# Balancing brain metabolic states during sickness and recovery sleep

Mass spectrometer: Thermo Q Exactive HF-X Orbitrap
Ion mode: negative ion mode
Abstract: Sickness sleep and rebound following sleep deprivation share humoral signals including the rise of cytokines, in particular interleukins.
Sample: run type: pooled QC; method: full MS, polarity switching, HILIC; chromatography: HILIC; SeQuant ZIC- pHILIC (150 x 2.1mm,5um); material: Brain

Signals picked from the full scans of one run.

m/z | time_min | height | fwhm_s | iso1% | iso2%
130.062 | 8.60 | 1.3e6 | 7 | - | -
152.996 | 8.60 | 1.2e6 | 9 | - | -
167.011 | 8.60 | 4.9e5 | 11 | - | -
428.109 | 8.60 | 3.9e5 | 8 | - | -
254.034 | 8.60 | 3.9e5 | 16 | - | -
78.959 | 8.62 | 2.4e6 | 8 | 7 | 6
96.970 | 8.62 | 2.0e6 | 26 | - | -
181.027 | 8.62 | 1.1e6 | 9 | - | -
242.080 | 8.62 | 1.1e6 | 10 | - | -
125.001 | 8.62 | 1.1e6 | 9 | - | -
230.020 | 8.62 | 5.0e5 | 10 | - | -
302.101 | 8.62 | 3.9e5 | 10 | - | -
157.123 | 8.66 | 4.7e6 | 4 | - | -
195.051 | 8.66 | 2.2e6 | 7 | - | -
630.121 | 8.66 | 4.0e5 | 4 | - | -
505.106 | 8.66 | 3.9e5 | 4 | - | -
88.033 | 8.66 | 3.0e5 | 3 | - | -
73.029 | 8.67 | 2.1e6 | 30 | - | -
304.071 | 8.67 | 1.3e6 | 13 | 15 | -
179.056 | 8.67 | 7.6e5 | 30 | - | -
128.035 | 8.69 | 4.2e6 | 7 | - | -
471.070 | 8.69 | 4.1e6 | 6 | 12 | -
387.165 | 8.69 | 3.8e6 | 6 | 11 | -
367.105 | 8.69 | 4.7e5 | 4 | - | -
143.035 | 8.69 | 3.3e5 | 25 | - | -
255.077 | 8.69 | 3.2e5 | 8 | - | -
101.061 | 8.71 | 4.6e6 | 30 | - | -
112.051 | 8.71 | 4.1e6 | 9 | - | -
87.009 | 8.71 | 3.7e6 | 17 | - | -
131.059 | 8.71 | 1.5e6 | 4 | - | -
125.018 | 8.71 | 8.8e5 | 9 | - | -
386.146 | 8.71 | 4.9e5 | 7 | - | -
89.037 | 8.73 | 8.6e5 | 4 | - | -
346.038 | 8.73 | 3.5e5 | 15 | - | -
110.985 | 8.75 | 2.7e6 | 3 | - | -
310.126 | 8.75 | 1.6e6 | 8 | - | -
202.072 | 8.75 | 1.1e6 | 9 | - | -
134.047 | 8.75 | 7.7e5 | 3 | - | -
346.072 | 8.75 | 6.6e5 | 13 | - | -
152.035 | 8.75 | 6.6e5 | 4 | - | -
341.150 | 8.75 | 5.9e5 | 10 | - | -
152.044 | 8.75 | 3.7e5 | 12 | - | -
347.053 | 8.77 | 4.4e6 | 9 | - | -
392.201 | 8.77 | 2.5e6 | 7 | 14 | -
131.059 | 8.77 | 2.4e6 | 4 | - | -
92.047 | 8.77 | 9.9e5 | 10 | - | -
96.020 | 8.77 | 7.4e5 | 10 | - | -
654.341 | 8.77 | 5.8e5 | 7 | - | -
283.114 | 8.77 | 5.4e5 | 10 | - | -
172.142 | 8.77 | 3.8e5 | 18 | - | -
126.031 | 8.77 | 2.9e5 | 9 | - | -
693.120 | 8.79 | 3.2e6 | 9 | 23 | 6
86.515 | 8.79 | 2.5e6 | 9 | - | -
86.516 | 8.79 | 2.0e6 | 9 | - | -
608.195 | 8.79 | 1.6e6 | 8 | 15 | -
477.125 | 8.79 | 1.3e6 | 8 | 15 | -
331.555 | 8.79 | 6.4e5 | 8 | 20 | -
739.265 | 8.79 | 3.9e5 | 8 | 25 | -
347.938 | 8.79 | 3.1e5 | 7 | - | -
86.766 | 8.79 | 3.0e5 | 9 | - | -
87.045 | 8.80 | 3.5e6 | 25 | 3 | -
96.970 | 8.80 | 1.9e6 | 7 | - | -
174.956 | 8.80 | 1.8e6 | 10 | - | -
88.034 | 8.80 | 1.7e6 | 6 | - | -
88.047 | 8.80 | 1.4e6 | 6 | - | -
161.045 | 8.80 | 9.3e5 | 14 | - | -
664.118 | 8.80 | 7.8e5 | 9 | 34 | -
249.055 | 8.80 | 3.6e5 | 11 | - | -
93.019 | 8.80 | 3.3e5 | 40 | - | -
346.109 | 8.82 | 1.2e6 | 10 | - | -
93.001 | 8.82 | 9.9e5 | 70 | - | -
253.131 | 8.82 | 5.2e5 | 10 | - | -
242.055 | 8.82 | 4.3e5 | 7 | - | -
153.036 | 8.84 | 5.7e5 | 6 | - | -
458.048 | 8.84 | 5.0e5 | 8 | - | -
424.033 | 8.84 | 3.4e5 | 10 | - | -
93.034 | 8.86 | 4.4e6 | 9 | - | -
143.108 | 8.86 | 3.3e6 | 8 | - | -
215.115 | 8.86 | 3.3e5 | 7 | - | -
108.012 | 8.86 | 3.1e5 | 8 | - | -
106.041 | 8.88 | 7.0e5 | 6 | - | -
174.899 | 8.88 | 4.4e5 | 11 | - | -
126.031 | 8.88 | 3.8e5 | 35 | - | -
793.172 | 8.88 | 3.5e5 | 6 | - | -
653.140 | 8.90 | 2.2e6 | 7 | 28 | -
84.009 | 8.90 | 1.6e6 | 39 | 6 | -
153.532 | 8.90 | 1.1e6 | 4 | 21 | -
302.099 | 8.90 | 3.7e5 | 9 | - | -
94.990 | 8.90 | 3.1e5 | 20 | - | -
121.029 | 8.92 | 4.3e6 | 3 | - | -
73.029 | 8.92 | 2.0e6 | 12 | - | -
431.091 | 8.92 | 1.3e6 | 12 | 13 | -
418.069 | 8.92 | 9.9e5 | 8 | 17 | -
306.093 | 8.93 | 6.9e5 | 10 | - | -
129.541 | 8.93 | 5.5e5 | 8 | - | -
99.045 | 8.93 | 3.6e5 | 16 | - | -
179.046 | 8.93 | 3.2e5 | 10 | - | -
188.056 | 8.95 | 1.7e6 | 3 | - | -
254.078 | 8.95 | 1.7e6 | 10 | 10 | -
153.532 | 8.95 | 1.6e6 | 6 | 15 | -
